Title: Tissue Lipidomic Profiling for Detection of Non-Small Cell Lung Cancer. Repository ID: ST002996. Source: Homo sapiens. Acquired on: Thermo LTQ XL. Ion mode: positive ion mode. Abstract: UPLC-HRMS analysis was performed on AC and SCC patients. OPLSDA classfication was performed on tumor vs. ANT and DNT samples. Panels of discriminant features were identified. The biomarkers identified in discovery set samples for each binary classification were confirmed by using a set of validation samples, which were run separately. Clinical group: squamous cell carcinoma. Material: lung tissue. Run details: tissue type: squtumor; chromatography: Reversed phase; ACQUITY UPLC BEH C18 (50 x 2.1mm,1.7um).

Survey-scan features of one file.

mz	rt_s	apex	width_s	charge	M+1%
100.304	884	7.2e5	7	-	-
723.510	884	6.8e5	14	-	-
759.589	884	6.5e5	5	-	-
127.039	884	5.8e5	29	-	-
992.768	885	4.6e6	8	1	73
308.295	885	2.3e6	30	-	-
743.621	885	1.3e6	7	1	41
997.727	885	1.0e6	7	1	98
1082.834	885	1.0e6	15	1	64
806.724	885	7.8e5	8	-	-
779.652	885	7.3e5	6	-	-
795.570	885	5.6e5	14	-	-
790.691	886	6.1e6	13	1	48
704.691	886	3.9e6	10	1	64
978.786	886	2.8e6	24	1	58
769.634	886	2.6e6	8	1	47
774.696	886	1.9e6	9	1	48
686.680	886	1.7e6	7	1	49
718.537	886	1.7e6	7	1	61
942.753	886	1.7e6	15	1	76
871.766	886	1.5e6	9	1	42
726.673	886	1.3e6	7	-	-
884.708	886	1.2e6	7	-	-
1106.833	886	1.1e6	12	1	82
391.284	886	8.2e5	34	-	-
784.527	886	7.0e5	7	-	-
803.693	886	6.1e5	13	-	-
744.554	887	1.9e6	10	1	40
916.738	887	1.2e6	15	1	49
730.707	887	8.8e5	7	-	-
415.389	887	7.5e5	35	-	-
667.679	887	6.9e5	7	-	-
896.708	888	4.9e6	14	1	57
736.729	888	4.2e6	8	1	45
716.629	888	1.5e6	6	1	54
722.528	888	1.5e6	34	-	-
799.749	888	9.8e5	8	-	-
128.071	888	5.9e5	10	-	-
858.693	889	4.6e6	10	1	62
800.751	889	1.1e6	7	-	-
